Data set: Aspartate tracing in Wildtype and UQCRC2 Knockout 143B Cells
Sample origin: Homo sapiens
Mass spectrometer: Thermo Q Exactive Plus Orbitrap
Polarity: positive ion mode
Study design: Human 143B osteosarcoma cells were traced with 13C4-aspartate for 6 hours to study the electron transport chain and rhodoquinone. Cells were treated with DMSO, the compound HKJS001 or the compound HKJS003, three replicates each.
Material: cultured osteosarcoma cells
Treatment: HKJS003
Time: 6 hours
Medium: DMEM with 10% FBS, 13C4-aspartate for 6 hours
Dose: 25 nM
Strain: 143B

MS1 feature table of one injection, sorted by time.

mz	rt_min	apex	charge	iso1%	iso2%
700.571	1.39	9.3e4	-	-	-
812.543	1.39	8.2e4	-	-	-
520.508	1.41	2.4e5	1	48	-
625.518	1.41	2.3e5	1	55	-
740.521	1.41	2.2e5	1	47	-
369.351	1.41	1.8e5	-	-	-
880.584	1.41	1.7e5	1	61	-
840.572	1.41	1.6e5	1	56	-
762.528	1.41	1.5e5	-	-	-
536.503	1.41	1.3e5	-	-	-
81.393	1.41	1.3e5	-	-	-
599.502	1.41	1.2e5	-	-	-
788.544	1.41	1.2e5	-	-	-
886.554	1.41	1.1e5	-	-	-
84.284	1.41	1.1e5	-	-	-
487.297	1.41	9.8e4	-	-	-
814.558	1.41	9.4e4	-	-	-
878.568	1.41	8.6e4	-	-	-
300.198	1.44	2.4e5	2	41	-
680.480	1.44	2.0e5	1	50	-
778.536	1.44	1.7e5	1	46	-
882.598	1.44	1.7e5	1	46	-
790.569	1.44	1.6e5	-	-	-
84.620	1.44	1.6e5	-	-	-
350.206	1.44	1.6e5	-	-	-
828.552	1.44	1.3e5	-	-	-
764.522	1.44	1.2e5	1	55	-
313.273	1.44	1.1e5	-	-	-
290.189	1.44	1.0e5	-	-	-
431.384	1.44	9.0e4	-	-	-
790.535	1.44	9.0e4	-	-	-
816.587	1.44	8.9e4	-	-	-
738.542	1.44	6.8e4	-	-	-
383.330	1.44	6.1e4	-	-	-
488.394	1.44	5.2e4	-	-	-
678.506	1.46	2.4e5	1	41	-
89.842	1.46	2.0e5	-	-	-
776.555	1.46	1.4e5	-	-	-
89.618	1.46	1.4e5	-	-	-
822.598	1.46	1.2e5	1	69	-
87.511	1.46	1.1e5	-	-	-
89.954	1.46	1.0e5	-	-	-
716.522	1.46	9.4e4	-	-	-
820.582	1.46	9.4e4	-	-	-
92.509	1.46	8.8e4	-	-	-
818.568	1.46	7.5e4	-	-	-
852.553	1.46	5.0e4	-	-	-
611.184	1.46	5.0e4	-	-	-
81.506	1.48	1.4e5	-	-	-
742.535	1.48	1.2e5	-	-	-
728.521	1.48	1.0e5	-	-	-
81.618	1.48	8.6e4	-	-	-
505.411	1.48	7.6e4	-	-	-
89.730	1.48	6.7e4	-	-	-
371.101	1.48	5.7e4	-	-	-
860.614	1.51	2.2e5	1	52	-
86.951	1.51	2.1e5	-	-	-
675.542	1.51	2.0e5	-	-	-
862.630	1.51	1.9e5	1	61	-
87.176	1.51	1.8e5	-	-	-
690.540	1.51	1.7e5	-	-	-
394.289	1.51	1.7e5	-	-	-
798.596	1.51	1.6e5	1	51	-
293.692	1.51	1.6e5	-	-	-
692.522	1.51	1.5e5	-	-	-
84.396	1.51	1.5e5	-	-	-
78.504	1.51	1.4e5	-	-	-
764.557	1.51	1.2e5	-	-	-
717.560	1.51	1.1e5	-	-	-
322.193	1.51	1.1e5	-	-	-
884.612	1.51	9.7e4	1	63	-
87.063	1.51	9.7e4	-	-	-
781.592	1.51	9.2e4	-	-	-
85.398	1.51	9.2e4	-	-	-
87.287	1.51	7.8e4	-	-	-
886.627	1.51	7.2e4	-	-	-
78.615	1.51	7.0e4	-	-	-
92.733	1.51	7.0e4	-	-	-
88.289	1.51	6.3e4	-	-	-
664.527	1.53	1.4e5	1	47	-
84.732	1.53	9.1e4	-	-	-
90.178	1.53	7.6e4	-	-	-
130.154	1.53	6.7e4	-	-	-
340.393	1.53	6.6e4	-	-	-
806.601	1.53	6.2e4	-	-	-
585.374	1.53	6.0e4	-	-	-
742.573	1.56	1.7e5	1	54	-
778.572	1.56	1.6e5	1	46	-
90.066	1.56	1.4e5	-	-	-
782.602	1.56	1.4e5	1	51	-
758.600	1.56	1.3e5	-	-	-
610.183	1.56	1.1e5	-	-	-
729.589	1.56	8.2e4	-	-	-
450.351	1.56	6.9e4	-	-	-
800.614	1.58	2.3e5	1	49	-
716.557	1.58	2.2e5	-	-	-
732.586	1.58	2.2e5	1	46	-
87.511	1.58	1.8e5	-	-	-
81.618	1.58	1.7e5	-	-	-
78.174	1.58	1.6e5	-	-	-
82.956	1.58	1.4e5	-	-	-
722.595	1.58	1.3e5	-	-	-
824.612	1.58	8.8e4	-	-	-
190.144	1.58	8.6e4	-	-	-
691.545	1.58	7.9e4	-	-	-
82.952	1.58	7.8e4	-	-	-
78.286	1.58	6.7e4	-	-	-
209.153	1.58	5.9e4	-	-	-
243.684	1.60	2.0e5	-	-	-
780.588	1.60	1.6e5	-	-	-
689.558	1.60	1.5e5	-	-	-
730.572	1.60	1.1e5	-	-	-
87.398	1.60	8.5e4	-	-	-
81.730	1.60	7.8e4	-	-	-
422.320	1.60	7.2e4	-	-	-
150.091	1.60	5.8e4	-	-	-
352.305	1.60	5.7e4	-	-	-
799.668	1.60	4.8e4	-	-	-
824.650	1.63	2.2e5	-	-	-
449.348	1.63	2.1e5	-	-	-
864.646	1.63	1.9e5	1	62	-
348.201	1.63	1.6e5	-	-	-
84.732	1.63	1.1e5	-	-	-
474.233	1.63	8.7e4	-	-	-
279.231	1.63	8.6e4	-	-	-
87.623	1.63	8.2e4	-	-	-
717.589	1.63	6.8e4	-	-	-
88.513	1.63	5.1e4	-	-	-
182.009	1.63	4.6e4	-	-	-
812.670	1.65	1.3e5	-	-	-
760.640	1.65	1.1e5	-	-	-
761.658	1.65	6.9e4	-	-	-
83.067	1.65	6.5e4	-	-	-
848.649	1.65	5.4e4	-	-	-
287.148	1.68	9.0e4	-	-	-
482.360	1.68	6.7e4	-	-	-
308.279	1.68	6.1e4	-	-	-
170.117	1.68	5.3e4	-	-	-
731.605	1.70	1.3e5	-	-	-
840.642	1.70	1.2e5	-	-	-
343.198	1.70	9.8e4	-	-	-
267.195	1.70	7.6e4	-	-	-
123.117	1.70	7.5e4	-	-	-
734.602	1.70	6.7e4	-	-	-
114.063	1.70	6.0e4	-	-	-
815.634	1.72	2.0e5	1	62	-
524.371	1.72	1.9e5	1	40	-
522.355	1.72	1.8e5	-	-	-
332.206	1.72	1.3e5	-	-	-
825.653	1.72	1.2e5	-	-	-
159.065	1.72	1.2e5	-	-	-
785.649	1.72	1.1e5	-	-	-
749.586	1.72	1.0e5	-	-	-
212.105	1.72	5.5e4	-	-	-
184.181	1.72	5.0e4	-	-	-
80.065	1.72	4.6e4	-	-	-
811.665	1.75	2.1e5	-	-	-
288.253	1.75	7.3e4	-	-	-
125.096	1.75	6.6e4	-	-	-
389.345	1.75	5.8e4	-	-	-
135.117	1.75	5.6e4	-	-	-
139.112	1.77	8.5e4	-	-	-
183.101	1.77	7.4e4	-	-	-
816.699	1.77	5.4e4	-	-	-
223.169	1.77	4.0e4	-	-	-
775.638	1.80	1.3e5	-	-	-
181.122	1.80	7.2e4	-	-	-
255.159	1.82	2.5e5	-	-	-
576.155	1.82	2.0e5	1	45	64
467.136	1.82	1.5e5	-	-	-
97.065	1.82	1.5e5	-	-	-
139.135	1.82	1.3e5	-	-	-
787.663	1.82	9.1e4	-	-	-
195.138	1.82	9.1e4	-	-	-
469.131	1.82	8.6e4	-	-	-
512.194	1.82	7.9e4	-	-	-
167.107	1.82	7.2e4	-	-	-
271.177	1.82	6.3e4	-	-	-
249.185	1.82	5.1e4	-	-	-
151.112	1.82	4.8e4	-	-	-
215.128	1.82	4.6e4	-	-	-
151.075	1.82	3.7e4	-	-	-
331.204	1.85	2.1e5	-	-	-
121.101	1.85	1.2e5	-	-	-
272.131	1.85	1.0e5	-	-	-
219.122	1.85	8.6e4	-	-	-
169.086	1.85	8.6e4	-	-	-
426.269	1.85	6.8e4	-	-	-
99.044	1.85	6.3e4	-	-	-
277.079	1.85	5.7e4	-	-	-
165.091	1.85	5.0e4	-	-	-
179.106	1.85	4.9e4	-	-	-
749.620	1.87	1.2e5	-	-	-
251.185	1.87	7.2e4	-	-	-
107.086	1.87	6.8e4	-	-	-
193.159	1.87	6.4e4	-	-	-
109.065	1.87	6.2e4	-	-	-
177.127	1.87	5.6e4	-	-	-
227.127	1.87	5.2e4	-	-	-
335.279	1.87	4.7e4	-	-	-
300.289	1.89	9.6e4	-	-	-
111.081	1.89	9.2e4	-	-	-
520.332	1.89	7.5e4	-	-	-
422.274	1.89	7.5e4	-	-	-
207.095	1.89	4.3e4	-	-	-
410.274	1.92	1.0e5	-	-	-
476.306	1.92	1.0e5	-	-	-
364.233	1.92	9.6e4	-	-	-
115.075	1.92	8.0e4	-	-	-
306.190	1.92	7.6e4	-	-	-
422.173	1.92	7.2e4	-	-	-
366.248	1.92	6.7e4	-	-	-
290.269	1.92	6.1e4	-	-	-
108.081	1.92	4.6e4	-	-	-
788.672	1.92	4.2e4	-	-	-
352.232	1.94	2.2e5	-	-	-
432.280	1.94	1.4e5	-	-	-
137.096	1.94	1.1e5	-	-	-
98.097	1.94	6.2e4	-	-	-
190.126	1.94	6.0e4	-	-	-
357.087	1.94	5.6e4	-	-	-
307.110	1.94	5.2e4	-	-	-
231.149	1.94	4.2e4	-	-	-
287.080	1.97	1.6e5	-	-	-
434.210	1.97	1.3e5	-	-	-
273.090	1.97	1.2e5	-	-	-
230.248	1.97	1.0e5	-	-	-
286.165	1.97	8.2e4	-	-	-
318.191	1.97	5.0e4	-	-	-
371.227	1.97	3.8e4	-	-	-
102.055	1.97	3.7e4	-	-	-
180.102	1.99	2.3e5	-	-	-
120.081	1.99	2.0e5	-	-	-
139.075	1.99	7.2e4	-	-	-
388.253	2.01	2.2e5	-	-	-
103.956	2.01	1.3e5	-	-	-
198.185	2.01	1.0e5	-	-	-
282.279	2.01	1.0e5	-	-	-
256.169	2.01	7.9e4	-	-	-
240.232	2.01	7.5e4	-	-	-
146.117	2.01	6.3e4	-	-	-
128.143	2.01	5.9e4	-	-	-
435.167	2.01	5.6e4	-	-	-
708.510	2.01	4.8e4	-	-	-
186.149	2.01	4.3e4	-	-	-
343.295	2.04	1.8e5	-	-	-
221.169	2.04	1.1e5	-	-	-
289.248	2.04	1.1e5	-	-	-
180.174	2.04	8.8e4	-	-	-
246.242	2.04	7.7e4	-	-	-
208.169	2.04	7.5e4	-	-	-
274.274	2.04	6.8e4	-	-	-
193.143	2.04	6.4e4	-	-	-
164.074	2.06	1.3e5	-	-	-
121.065	2.06	5.3e4	-	-	-
145.170	2.06	4.4e4	-	-	-
117.139	2.06	4.2e4	-	-	-
327.201	2.09	1.2e5	-	-	-
115.123	2.09	6.0e4	-	-	-
191.085	2.09	5.5e4	-	-	-
223.169	2.09	4.4e4	-	-	-
212.104	2.11	5.8e4	-	-	-
115.054	2.11	4.4e4	-	-	-
300.201	2.14	2.2e5	-	-	-
202.086	2.14	1.7e5	-	-	-
219.112	2.14	1.1e5	-	-	-
274.165	2.14	4.8e4	-	-	-
212.164	2.16	9.4e4	-	-	-
287.113	2.16	4.4e4	-	-	-
460.217	2.18	1.4e5	-	-	-
429.278	2.18	7.4e4	-	-	-
287.140	2.18	5.7e4	-	-	-
181.059	2.18	4.8e4	-	-	-
231.078	2.18	4.6e4	-	-	-
159.157	2.18	4.0e4	-	-	-
272.185	2.21	1.4e5	-	-	-
196.097	2.21	1.3e5	-	-	-
256.175	2.21	1.0e5	-	-	-
140.107	2.21	9.0e4	-	-	-
340.259	2.21	6.6e4	-	-	-
257.149	2.21	5.3e4	-	-	-
358.233	2.21	4.8e4	-	-	-
285.200	2.21	4.6e4	-	-	-
200.128	2.21	4.1e4	-	-	-
163.123	2.21	4.0e4	-	-	-
216.123	2.21	3.7e4	-	-	-
543.339	2.21	3.4e4	-	-	-
202.107	2.23	1.8e5	-	-	-
176.074	2.23	1.8e5	-	-	-
186.112	2.23	1.8e5	-	-	-
174.149	2.23	1.6e5	-	-	-
198.149	2.23	8.9e4	-	-	-
137.060	2.23	6.7e4	-	-	-
136.076	2.23	6.3e4	-	-	-
134.063	2.23	4.7e4	-	-	-
166.097	2.23	4.6e4	-	-	-
227.127	2.23	4.3e4	-	-	-
212.091	2.26	2.1e5	-	-	-
573.237	2.26	1.3e5	-	-	-
353.116	2.26	9.1e4	-	-	-
204.123	2.26	5.8e4	-	-	-
230.138	2.26	5.0e4	-	-	-
158.117	2.26	4.9e4	-	-	-
218.211	2.26	4.5e4	-	-	-
249.185	2.26	3.9e4	-	-	-
215.978	2.28	2.4e5	-	-	-
267.144	2.28	1.6e5	-	-	-
212.127	2.28	6.0e4	-	-	-
271.226	2.28	3.0e4	-	-	-
125.082	2.28	3.0e4	-	-	-
227.175	2.31	8.7e4	-	-	-
212.105	2.31	7.5e4	-	-	-
212.081	2.31	4.4e4	-	-	-
140.070	2.31	4.4e4	-	-	-
173.156	2.33	4.1e4	-	-	-
160.075	2.36	1.1e5	-	-	-
194.154	2.36	5.8e4	-	-	-
209.066	2.36	5.8e4	-	-	-
179.091	2.36	4.4e4	-	-	-
134.071	2.36	4.1e4	-	-	-
210.028	2.36	3.5e4	-	-	-
193.159	2.36	2.6e4	-	-	-
234.185	2.38	3.7e4	-	-	-
232.190	2.40	2.3e5	-	-	-
122.096	2.40	5.1e4	-	-	-
708.510	2.40	4.1e4	-	-	-
138.017	2.40	3.2e4	-	-	-
157.988	2.40	3.2e4	-	-	-
199.170	2.40	3.1e4	-	-	-
201.123	2.40	2.9e4	-	-	-
295.226	2.43	4.0e4	-	-	-
106.086	2.43	3.9e4	-	-	-
308.279	2.43	3.4e4	-	-	-
171.144	2.45	9.2e4	-	-	-
152.100	2.45	3.6e4	-	-	-
304.299	2.45	3.4e4	-	-	-
203.121	2.48	1.5e5	-	-	-
352.182	2.48	1.3e5	-	-	-
191.085	2.48	1.1e5	-	-	-
245.164	2.48	8.7e4	-	-	-
198.128	2.48	7.4e4	-	-	-
171.157	2.48	6.1e4	-	-	-
137.025	2.48	6.1e4	-	-	-
165.138	2.48	4.7e4	-	-	-
161.132	2.48	3.9e4	-	-	-
134.117	2.48	3.7e4	-	-	-
327.201	2.48	3.4e4	-	-	-
73.029	2.48	3.3e4	-	-	-
452.279	2.48	3.0e4	-	-	-
175.096	2.50	4.7e4	-	-	-
127.112	2.50	3.1e4	-	-	-
138.091	2.53	1.6e5	-	-	-
207.017	2.53	4.8e4	-	-	-
192.102	2.53	3.2e4	-	-	-
178.086	2.53	3.0e4	-	-	-
435.166	2.55	1.7e5	-	-	-
137.107	2.55	9.3e4	-	-	-
105.954	2.55	7.5e4	-	-	-
209.107	2.55	5.3e4	-	-	-
141.102	2.55	3.9e4	-	-	-
177.091	2.55	3.8e4	-	-	-
173.165	2.55	3.3e4	-	-	-
270.315	2.55	3.0e4	-	-	-
103.956	2.57	2.1e5	-	-	-
290.074	2.57	1.6e5	-	-	-
544.456	2.57	7.8e4	-	-	-
168.123	2.57	5.6e4	-	-	-
143.081	2.57	4.6e4	-	-	-
304.190	2.57	4.3e4	-	-	-
393.297	2.57	4.2e4	-	-	-
458.383	2.57	3.7e4	-	-	-
848.513	2.57	3.3e4	-	-	-
214.159	2.57	3.3e4	-	-	-
517.428	2.57	3.3e4	-	-	-
787.666	2.57	2.9e4	-	-	-
194.081	2.60	6.7e4	-	-	-
235.205	2.60	3.8e4	-	-	-
852.797	2.60	2.8e4	-	-	-
130.086	2.62	1.5e5	-	-	-
521.326	2.62	4.4e4	-	-	-
850.782	2.62	3.4e4	-	-	-
76.040	2.62	3.3e4	-	-	-
332.185	2.62	3.0e4	-	-	-
876.798	2.65	3.6e4	-	-	-
185.128	2.65	3.3e4	-	-	-
299.100	2.67	1.8e5	-	-	-
300.092	2.67	6.3e4	-	-	-
173.156	2.67	3.9e4	-	-	-
257.149	2.67	3.6e4	-	-	-
135.117	2.67	3.1e4	-	-	-
120.056	2.70	5.9e4	-	-	-
141.983	2.70	4.0e4	-	-	-
206.138	2.72	2.1e5	-	-	-
181.059	2.72	4.0e4	-	-	-
185.082	2.72	3.8e4	-	-	-
274.216	2.72	3.8e4	-	-	-
132.065	2.72	3.6e4	-	-	-
543.339	2.72	3.5e4	-	-	-
76.076	2.72	3.1e4	-	-	-
271.143	2.72	3.1e4	-	-	-
